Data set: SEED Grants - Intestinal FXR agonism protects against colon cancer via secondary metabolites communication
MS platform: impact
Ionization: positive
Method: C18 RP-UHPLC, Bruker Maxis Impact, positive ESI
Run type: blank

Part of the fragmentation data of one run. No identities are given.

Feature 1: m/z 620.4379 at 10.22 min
{"data": [[125.9906,5],[167.1021,3],[204.9728,4],[233.1860,8],[246.9073,3],[247.9288,5],[267.9401,4],[269.9355,6],[277.2114,5],[288.9238,4],[288.9989,4],[289.9489,7],[292.9207,5],[309.9534,4],[329.9598,9],[331.9526,6],[333.9520,4],[349.9609,4],[351.9544,13],[352.9418,6],[353.9552,4],[373.9660,4],[391.9730,4],[393.9691,30],[394.9825,4],[411.9818,6],[413.9744,21],[415.9687,15],[455.9877,15],[457.9800,12],[475.9870,15],[477.9869,30],[496.0022,6],[540.0064,100],[541.0049,8],[558.0188,40]]}

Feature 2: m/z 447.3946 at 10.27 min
{"data": [[82.9898,33],[111.1197,29],[113.1244,25],[140.0659,28],[147.0831,26],[184.8856,32],[186.0889,35],[211.9927,28],[245.9735,25],[267.1180,28],[328.1811,33],[342.1322,28],[378.9979,35],[389.2498,26],[410.1804,36],[445.1616,30],[445.2700,73],[445.3189,100]]}

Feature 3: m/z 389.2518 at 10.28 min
{"data": [[135.9231,5],[162.0473,7],[175.0301,6],[218.8872,5],[251.0967,5],[256.1119,5],[260.1599,5],[273.1012,5],[277.0724,5],[293.1422,6],[306.7616,5],[317.1967,6],[329.1894,7],[387.2374,24],[387.2713,16],[389.2508,100]]}

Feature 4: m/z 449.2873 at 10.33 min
{"data": [[82.9896,7],[85.1092,5],[163.0478,4],[167.0364,3],[184.8999,5],[197.0395,3],[216.0987,3],[266.1972,3],[271.8743,3],[278.9000,3],[337.1626,5],[447.2906,21],[449.2869,100]]}

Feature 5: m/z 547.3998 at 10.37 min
{"data": [[113.1384,2],[193.0117,83],[194.0157,12],[211.0238,11],[298.3394,2],[305.1394,100],[306.1419,11],[323.1479,18],[324.1466,5],[545.3622,3],[545.4018,3],[545.4919,2]]}

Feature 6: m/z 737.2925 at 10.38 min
{"data": [[132.9899,3],[219.1764,3],[223.1493,3],[275.1615,3],[346.1246,3],[457.2588,12],[458.2568,6],[475.2546,3],[569.3795,100],[570.3854,49],[571.3843,8],[572.3815,5],[587.3953,4],[642.4972,3],[735.5073,4]]}

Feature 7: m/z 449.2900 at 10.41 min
{"data": [[111.0436,3],[116.0737,3],[119.0011,3],[147.1286,3],[164.9286,4],[168.0879,3],[216.9276,3],[242.8520,4],[243.8446,4],[284.1286,3],[284.8476,3],[286.0680,4],[309.2059,3],[316.1925,3],[380.0077,3],[390.3257,3],[430.2098,3],[447.2966,14],[449.2862,100]]}

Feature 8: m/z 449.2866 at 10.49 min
{"data": [[101.0581,3],[111.0402,3],[177.0165,3],[199.0898,4],[204.0315,3],[238.0607,2],[243.1351,3],[246.1109,2],[249.1325,2],[255.2129,2],[269.1516,3],[309.1034,2],[314.1967,3],[317.1989,3],[332.1451,3],[337.1569,3],[363.1516,2],[373.1311,3],[377.1873,2],[447.2893,18],[449.2892,100]]}

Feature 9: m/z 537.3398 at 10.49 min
{"data": [[132.0995,2],[162.0505,3],[175.0166,12],[177.1058,3],[185.0828,3],[216.9242,4],[239.2310,3],[267.1011,2],[280.2637,3],[283.2891,3],[284.3381,2],[287.1516,3],[298.3519,5],[339.9082,3],[340.9674,2],[371.1541,3],[409.3648,2],[482.2587,3],[492.2544,3],[533.4824,3],[534.5147,4],[535.5303,3],[537.3420,100]]}

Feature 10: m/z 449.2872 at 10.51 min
{"data": [[138.9056,3],[171.0661,5],[177.0710,5],[184.8882,8],[279.1093,4],[282.1378,3],[447.2917,16],[449.2871,100]]}

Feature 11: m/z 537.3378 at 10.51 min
{"data": [[107.9653,4],[140.9029,3],[156.9879,5],[158.9605,4],[172.0317,4],[175.0136,14],[187.0120,4],[197.9868,4],[239.1474,6],[239.2422,5],[254.8180,4],[267.2627,4],[276.2328,4],[282.2781,4],[297.0830,5],[309.1352,4],[336.8498,4],[345.9518,3],[346.6611,4],[357.1989,5],[371.1616,6],[389.2216,4],[392.2138,4],[476.1562,4],[532.8246,4],[534.5139,5],[537.3395,100]]}

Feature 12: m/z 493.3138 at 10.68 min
{"data": [[132.9883,5],[135.1292,4],[155.0661,8],[158.9641,4],[161.0186,4],[165.9266,4],[166.0970,5],[171.0058,4],[171.0623,4],[182.8670,5],[197.0217,5],[199.0961,4],[232.9327,5],[262.0445,4],[266.1730,4],[282.8596,4],[298.3425,4],[340.1408,4],[359.2368,4],[493.3134,100]]}

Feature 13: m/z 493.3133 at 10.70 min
{"data": [[95.0843,6],[101.0704,6],[113.0517,6],[123.0425,8],[131.1204,5],[155.0684,5],[176.0687,5],[232.0875,4],[238.1168,4],[347.2100,6],[366.9786,4],[437.2401,5],[490.2991,6],[491.3178,5],[493.3122,100]]}

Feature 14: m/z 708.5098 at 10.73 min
{"data": [[140.9019,2],[173.0672,2],[177.1148,2],[277.2153,2],[383.1407,5],[384.1864,2],[439.2031,8],[440.2039,3],[495.2650,100],[496.2669,15],[496.3627,2],[497.2629,6],[551.3287,96],[552.3360,42],[553.3386,6],[607.3929,91],[608.3965,40],[609.4017,7],[663.4526,57],[664.4525,30],[665.4769,6],[706.1497,2],[706.8104,2],[708.5007,3]]}

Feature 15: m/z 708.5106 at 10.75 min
{"data": [[383.1454,4],[439.2025,17],[440.2046,5],[495.2657,100],[496.2701,24],[497.2797,3],[551.3279,93],[552.3342,30],[553.3358,9],[607.3917,80],[608.3961,34],[609.4053,4],[663.4525,51],[664.4548,26],[665.4595,6]]}

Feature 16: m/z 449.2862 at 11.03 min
{"data": [[80.9478,5],[130.1594,6],[132.9850,4],[149.0540,5],[199.0998,5],[203.9297,5],[214.9906,5],[278.1942,4],[293.1664,5],[376.2653,5],[391.2213,4],[447.2913,23],[449.2850,100]]}

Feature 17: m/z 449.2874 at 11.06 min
{"data": [[107.0788,6],[162.0570,6],[165.0972,6],[176.0649,9],[193.0902,6],[199.0516,6],[211.1327,7],[222.9636,8],[255.1547,8],[360.2260,6],[379.9778,6],[411.2470,8],[447.2905,31],[449.2863,100]]}

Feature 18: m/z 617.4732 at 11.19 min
{"data": [[253.1867,7],[265.1122,4],[325.9078,5],[332.8721,4],[337.1125,7],[353.9581,5],[401.2916,4],[479.0160,6],[533.3060,5],[559.5207,100],[560.5187,44],[561.5179,8],[603.4242,6]]}

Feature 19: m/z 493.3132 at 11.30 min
{"data": [[132.9939,4],[155.0663,5],[174.9895,5],[205.1303,6],[206.8872,4],[218.0541,4],[231.0589,4],[242.2863,4],[245.1735,5],[249.2576,4],[259.1195,5],[264.9575,5],[265.0661,4],[268.1131,6],[271.1061,5],[354.9775,4],[490.3402,4],[493.3121,100]]}

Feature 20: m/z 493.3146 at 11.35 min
{"data": [[101.0709,8],[198.8612,6],[198.9949,6],[219.0224,5],[309.1638,5],[315.1491,5],[340.1221,5],[375.0545,5],[381.1580,5],[435.2719,6],[491.2897,6],[493.3130,100]]}

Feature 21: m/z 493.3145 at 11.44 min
{"data": [[111.0398,4],[157.0821,7],[162.0515,5],[259.1167,6],[270.3039,6],[283.9078,6],[301.8175,4],[326.9721,5],[333.1151,5],[361.2077,4],[490.2869,4],[491.5476,5],[493.3109,100]]}

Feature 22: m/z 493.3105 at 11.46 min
{"data": [[87.9782,7],[137.0997,5],[154.9602,5],[158.0191,6],[183.1095,9],[251.1216,6],[281.0556,5],[331.1188,5],[345.1307,7],[493.3155,100]]}

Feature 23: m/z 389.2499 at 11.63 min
{"data": [[105.0360,5],[213.0003,5],[243.1128,7],[311.0342,5],[387.2380,23],[387.2688,15],[389.2492,100]]}

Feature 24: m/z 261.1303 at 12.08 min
{"data": [[102.1274,5],[120.0800,5],[124.1005,7],[135.0909,4],[137.1055,5],[145.0664,4],[146.0941,4],[147.0810,8],[147.1192,4],[149.1168,5],[152.1259,4],[158.9585,6],[160.0854,17],[173.0930,5],[177.0108,6],[179.1073,4],[201.0731,4],[201.1115,10],[203.1520,5],[210.0456,7],[233.1117,4],[246.9091,5],[259.1917,9],[259.2691,5],[261.1296,100]]}

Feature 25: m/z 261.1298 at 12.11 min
{"data": [[81.0351,6],[118.0259,6],[119.0831,6],[132.0762,6],[133.0981,11],[136.0866,5],[148.0932,5],[149.1169,6],[160.0938,7],[161.1015,11],[162.0927,8],[164.0939,7],[171.1392,8],[174.0881,6],[176.0726,6],[179.0882,6],[179.1175,5],[185.0832,7],[186.9982,6],[190.1285,11],[200.1055,5],[202.1330,6],[203.1295,11],[204.1167,7],[214.2179,8],[215.1011,7],[217.1104,7],[219.1332,5],[223.1226,6],[261.1310,100]]}

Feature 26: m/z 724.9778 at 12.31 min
{"data": [[582.0205,8],[602.0200,9],[622.0289,2],[637.9491,4],[661.9464,2],[663.9506,3],[681.9510,10],[683.9497,18],[684.9575,3],[685.9480,5],[701.9605,100],[702.9644,12],[703.9611,40],[704.9559,3],[711.9581,8],[713.9674,5],[724.9778,5]]}

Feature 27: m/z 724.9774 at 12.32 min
{"data": [[560.9984,2],[582.0169,8],[602.0225,6],[622.0349,2],[637.9441,3],[663.9438,4],[681.9567,11],[683.9556,22],[684.9471,3],[685.9573,6],[701.9602,100],[702.9659,11],[703.9578,39],[704.9622,3],[711.9554,12],[712.9689,3],[713.9556,7],[724.9770,5]]}

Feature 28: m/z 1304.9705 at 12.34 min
{"data": [[681.9467,3],[683.9517,13],[685.9402,7],[701.9611,100],[702.9638,13],[703.9610,39],[704.9623,5],[711.9581,14],[713.9565,4],[1304.9819,21]]}

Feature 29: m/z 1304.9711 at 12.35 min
{"data": [[204.0886,2],[681.9536,2],[683.9492,17],[685.9512,5],[701.9596,100],[702.9652,13],[703.9582,38],[704.9521,3],[711.9602,13],[713.9507,4],[1304.9774,19]]}
